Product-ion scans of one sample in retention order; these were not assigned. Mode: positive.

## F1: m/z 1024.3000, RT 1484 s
strong (30-100%)	943.1431; 965.9130; 970.9738; 1006.1220; 1007.1158
medium (10-30%)	336.4182; 408.2278; 518.3371; 576.7053; 622.7076; 663.8503; 680.6816; 690.0431; 704.6957; 723.3710; 753.9604; 798.2114; 842.4758; 844.9550; 854.8713; 856.6191; 906.7388; 920.7078; 939.5109; 963.9955; 982.8126; 988.1388; 995.7369

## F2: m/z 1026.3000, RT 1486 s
strong (30-100%)	549.6136; 896.2633; 938.2388; 1008.1242; 1008.9507
medium (10-30%)	280.9805; 502.4535; 503.1700; 537.2125; 576.5620; 630.6531; 719.6935; 737.3050; 738.8455; 744.6923; 756.6384; 843.0660; 854.0251; 858.4390; 910.5814; 951.5577; 952.8118; 953.9662; 966.8108; 967.7752; 982.0654; 982.9004; 1009.6205

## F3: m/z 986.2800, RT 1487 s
strong (30-100%)	281.0572; 282.0385; 283.0708; 284.0226; 357.0720; 430.0933; 431.0591; 432.0685; 433.0520; 505.1293; 506.1324; 507.1447; 508.0848; 969.4455
medium (10-30%)	285.0587; 301.1581; 343.0611; 355.0392; 356.0447; 358.0895; 359.0632; 429.0739; 434.1519; 435.0872; 504.0982; 509.0875; 928.8104; 968.7922

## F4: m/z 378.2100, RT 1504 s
strong (30-100%)	97.0647; 99.0440; 113.0598; 115.0754; 123.0806; 131.0701; 137.9493; 139.0749; 141.0914; 142.0996; 157.0872; 172.0387; 200.9473; 201.8731; 226.9595; 262.1051; 290.2585; 292.2508; 318.0144; 359.9550; 360.1714; 360.2115; 360.2591; 361.3295
medium (10-30%)	162.1749; 178.8094

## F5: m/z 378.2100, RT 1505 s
strong (30-100%)	318.0487; 360.2731; 361.2141
medium (10-30%)	97.0739; 99.0816; 113.0526; 115.0949; 141.1096; 157.1052; 248.2192; 334.1238; 343.2364
weak (0-10%)	139.1392; 142.1324; 151.0957; 159.2059; 195.2329; 231.1763; 290.2071; 300.3482; 301.1978; 304.2230; 319.0277; 320.3717; 332.3046; 336.2245; 342.1980; 359.3335

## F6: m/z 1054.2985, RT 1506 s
strong (30-100%)	149.0451; 221.0848; 225.0432; 281.0514; 285.0100; 299.0622; 341.0184; 355.0706; 359.0290; 415.0373
medium (10-30%)	147.0658; 167.0556; 207.0326; 239.0953; 266.9996; 326.9664; 344.9768; 400.9853
weak (0-10%)	209.0118; 268.9788; 283.0302; 295.1034; 324.9864; 418.9961; 429.0899; 460.9494; 475.0049; 489.0568

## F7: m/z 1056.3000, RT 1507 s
strong (30-100%)	149.0452; 221.0849; 225.0434; 239.0953; 281.0516; 285.0100; 299.0623; 341.0186; 355.0708; 356.0717; 357.0683; 359.0293
medium (10-30%)	147.0659; 207.0327; 222.0851; 266.9996; 282.0520; 283.0490; 300.0624; 301.0595; 342.0188; 343.0167; 344.9771; 360.0294; 400.9856; 415.0374; 416.0374; 417.0354

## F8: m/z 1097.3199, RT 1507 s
strong (30-100%)	815.7530; 1039.0325; 1079.1093; 1080.0150
medium (10-30%)	461.4438; 482.0253; 503.2501; 640.7151; 788.6906; 813.5592; 816.5843; 831.0557; 842.2684; 853.7342; 894.0212; 937.3783; 940.0028; 979.7698; 982.1320; 1009.7177; 1023.9688; 1036.9454; 1038.0699; 1044.5281; 1053.1824; 1061.2272; 1077.0719; 1081.1063

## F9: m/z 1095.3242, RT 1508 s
strong (30-100%)	465.7094; 481.4661; 632.9060; 789.6080; 814.5444; 815.6885; 830.5587; 833.6259; 918.3036; 923.9483; 1048.0619; 1055.0513
medium (10-30%)	428.2880; 548.2327; 649.3547; 698.4708; 752.6477; 805.4528; 1037.7645; 1052.7626; 1075.9485; 1078.7405
weak (0-10%)	1077.1494

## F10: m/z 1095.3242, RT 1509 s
strong (30-100%)	428.2336; 441.1846; 646.4060; 731.5352; 785.6061; 787.7166; 795.8347; 812.7638; 814.6456; 895.9633; 1005.9459; 1010.7384; 1012.2010; 1035.9205; 1074.5773; 1075.9652; 1078.3617
medium (10-30%)	393.2477; 443.0859; 481.5511; 504.7964; 517.4312; 755.7571; 786.6890; 789.1201; 799.8107; 920.6025; 994.7119

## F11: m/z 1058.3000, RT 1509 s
strong (30-100%)	149.0451; 221.0847; 222.0852; 223.0813; 225.0432; 239.0956; 281.0515; 282.0524; 283.0488; 285.0099; 299.0619; 300.0626; 301.0592; 341.0175; 342.0181; 343.0167; 355.0708; 356.0712; 357.0685; 359.0310; 361.0262
medium (10-30%)	147.0660; 151.0417; 226.0433; 287.0066; 358.0685; 360.0294; 417.0353

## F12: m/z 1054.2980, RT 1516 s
strong (30-100%)	149.0452; 221.0848; 225.0433; 281.0515; 285.0101; 299.0624; 341.0185; 355.0707; 359.0293; 415.0371
medium (10-30%)	147.0663; 207.0325; 239.0952; 267.0005; 344.9768; 400.9851; 429.0903
weak (0-10%)	167.0556; 209.0121; 295.1035; 326.9670; 418.9972; 458.8928; 474.9992; 489.0558; 604.2686; 813.0932; 854.9788

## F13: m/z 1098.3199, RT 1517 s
strong (30-100%)	788.7607; 1037.1246; 1038.2015; 1038.8749; 1040.7976; 1080.0234; 1080.8380
medium (10-30%)	332.1186; 410.3560; 428.3958; 430.2897; 659.5614; 676.4542; 729.8817; 752.6067; 790.8311; 817.9163; 844.7537; 897.8711; 962.2745; 981.0092; 1003.8246; 1039.9410; 1045.7394; 1062.3058; 1069.9354; 1074.8231; 1076.0431

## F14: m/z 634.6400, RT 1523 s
strong (30-100%)	265.3153; 616.7129
medium (10-30%)	266.3039; 604.7042; 615.7676
weak (0-10%)	282.3171; 283.3239; 603.7610

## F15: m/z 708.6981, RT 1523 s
strong (30-100%)	632.6421; 650.6674; 663.5475; 690.6306
medium (10-30%)	649.5126; 691.6650
weak (0-10%)	235.2262; 248.2029; 309.3863; 362.4211; 450.6576; 452.4029; 465.4277; 508.5997; 519.4757; 520.4577; 562.6589; 566.6090; 578.5118; 581.5769; 607.5645; 620.2507; 648.5255; 652.5029; 662.6935; 672.6919; 673.5038; 681.6214

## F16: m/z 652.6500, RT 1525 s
strong (30-100%)	297.2798; 311.2950; 634.6501
medium (10-30%)	133.0860; 283.2642; 298.3126
weak (0-10%)	94.9210; 107.8484; 113.9988; 114.9798; 156.1138; 176.9899; 265.2704; 268.3005; 280.3011; 309.2800; 336.3849; 341.0954; 354.3758; 368.3918; 387.3477; 391.7035

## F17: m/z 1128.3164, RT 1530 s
strong (30-100%)	149.0450; 221.0847; 225.0433; 239.0951; 281.0512; 285.0103; 299.0620; 341.0183; 355.0705; 356.0707; 359.0291
medium (10-30%)	147.0658; 207.0323; 222.0849; 226.0439; 266.9993; 282.0515; 286.0106; 300.0622; 342.0187; 344.9771; 360.0284; 400.9850; 415.0370; 429.0881
weak (0-10%)	167.0551; 416.0369; 430.0895

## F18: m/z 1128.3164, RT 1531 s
strong (30-100%)	149.0450; 221.0847; 225.0432; 239.0950; 281.0514; 285.0097; 299.0621; 341.0182; 355.0704; 359.0288; 415.0370
medium (10-30%)	147.0658; 207.0325; 266.9992; 344.9765; 400.9851; 429.0887
weak (0-10%)	167.0555; 209.0120; 265.0208; 268.9776; 283.0306; 295.1036; 324.9872; 326.9659; 418.9953; 460.9511; 475.0029

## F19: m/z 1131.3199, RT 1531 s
strong (30-100%)	149.0451; 221.0848; 222.0854; 225.0433; 239.0955; 281.0515; 282.0519; 285.0099; 299.0621; 341.0182; 342.0187; 355.0706; 356.0707; 357.0681; 359.0291; 360.0292
medium (10-30%)	147.0659; 207.0327; 223.0813; 226.0434; 266.9991; 283.0491; 300.0620; 301.0598; 343.0158; 361.0279; 415.0365; 416.0374

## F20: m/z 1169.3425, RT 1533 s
strong (30-100%)	745.4747; 934.4346; 1085.4805; 1097.2529; 1138.1816; 1152.2892; 1152.9086; 1162.4294
medium (10-30%)	306.3156; 868.7408; 898.6726; 955.0741; 987.0103; 1070.1841; 1107.6790

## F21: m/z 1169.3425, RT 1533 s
strong (30-100%)	834.7272; 871.5375; 955.4626; 1010.0402; 1111.0662; 1151.5646
medium (10-30%)	415.3701; 623.4780; 783.5308; 824.7616; 977.4496; 1037.0957; 1108.8992; 1131.6547
weak (0-10%)	379.1849; 703.8163; 970.0279; 979.1393; 1098.8601

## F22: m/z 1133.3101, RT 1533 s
strong (30-100%)	149.0450; 221.0844; 222.0851; 223.0809; 225.0434; 226.0436; 227.0403; 281.0513; 282.0522; 283.0487; 285.0102; 287.0081; 299.0618; 300.0627; 301.0594; 341.0185; 342.0176; 343.0161; 355.0699; 356.0708; 357.0681; 359.0297; 360.0294; 361.0269
medium (10-30%)	147.0659; 239.0946; 344.0169; 358.0677

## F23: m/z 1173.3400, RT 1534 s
strong (30-100%)	374.3119; 429.2535; 453.2217; 717.2518; 737.6261; 773.7853; 847.4714; 897.6259; 939.2045; 1085.0571; 1120.0654; 1134.2173; 1156.5479
medium (10-30%)	510.3324; 837.9389; 1079.5442

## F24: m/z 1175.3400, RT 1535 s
strong (30-100%)	555.0766; 647.4360; 830.5068; 856.0270; 881.6937; 991.8970; 1031.5967; 1068.1980; 1097.2180; 1101.8888; 1112.3699; 1114.9232; 1115.6697; 1116.9561; 1131.7235; 1135.9171; 1139.5752; 1156.3173; 1157.1915
medium (10-30%)	284.3178; 340.9976; 683.1381; 793.7573; 961.7936; 985.0240; 1085.9886; 1090.5304; 1147.0579

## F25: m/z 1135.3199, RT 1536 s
strong (30-100%)	355.0373; 356.0513; 357.0452; 358.0177; 359.0511; 430.1037; 431.0657; 432.0603; 433.0678; 434.0802; 506.1229; 1118.2971
medium (10-30%)	281.1359; 282.0124; 283.0066; 285.0561; 341.0961; 341.9617; 343.0052; 344.0961; 345.0741; 360.0876; 429.1841; 435.1389; 505.1519; 507.1343; 790.6392; 1116.8911

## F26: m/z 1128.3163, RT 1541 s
strong (30-100%)	149.0451; 221.0849; 225.0429; 239.0949; 281.0514; 285.0099; 299.0624; 341.0183; 342.0191; 355.0705; 356.0701; 359.0296
medium (10-30%)	147.0658; 207.0337; 222.0868; 266.9995; 282.0513; 286.0110; 300.0614; 344.9747; 360.0290; 400.9815; 415.0389; 416.0406; 429.0892
weak (0-10%)	150.0432; 226.0447; 430.0898

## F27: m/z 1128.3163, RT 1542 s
strong (30-100%)	149.0451; 221.0847; 225.0434; 281.0515; 285.0101; 299.0621; 341.0183; 355.0706; 359.0290; 415.0377
medium (10-30%)	147.0659; 207.0326; 239.0954; 267.0000; 344.9766; 400.9845; 429.0897
weak (0-10%)	167.0568; 209.0117; 295.1024; 324.9871; 326.9671; 387.1255; 418.9988; 449.6813; 649.3230; 660.6257; 826.2148

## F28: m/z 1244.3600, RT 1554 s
strong (30-100%)	769.6082; 976.0113; 1160.0071; 1185.7457; 1196.3510; 1205.5189; 1226.2388
medium (10-30%)	568.4213; 910.4660; 1184.9021; 1227.3322

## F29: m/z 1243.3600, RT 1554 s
strong (30-100%)	500.4234; 863.6748; 913.2042; 922.2049; 972.1060; 995.9252; 1152.6573; 1167.6836; 1174.7498; 1193.8541; 1201.3351; 1225.2131; 1225.9640
medium (10-30%)	502.0992; 553.2094; 699.6768; 769.7455; 818.6295; 840.6835; 940.6733; 959.1083; 965.0654; 1083.1915; 1108.0450; 1128.0317; 1155.9762; 1182.9478; 1207.9496

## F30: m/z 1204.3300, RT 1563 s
strong (30-100%)	355.1103; 429.0966; 430.1731; 503.0837; 1186.2666; 1187.4490
medium (10-30%)	267.0409; 281.0955; 341.0274; 342.0595; 356.1165; 357.1123; 431.1536; 504.1837; 505.1701; 1171.4476
weak (0-10%)	265.0504; 282.0930; 282.9922; 299.1138; 325.0598; 326.9600; 343.1170; 359.0587; 415.0006; 1119.3221; 1144.1908; 1195.4156

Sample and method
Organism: Homo sapiens
Acquired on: LTQ Velos ETD
Preparation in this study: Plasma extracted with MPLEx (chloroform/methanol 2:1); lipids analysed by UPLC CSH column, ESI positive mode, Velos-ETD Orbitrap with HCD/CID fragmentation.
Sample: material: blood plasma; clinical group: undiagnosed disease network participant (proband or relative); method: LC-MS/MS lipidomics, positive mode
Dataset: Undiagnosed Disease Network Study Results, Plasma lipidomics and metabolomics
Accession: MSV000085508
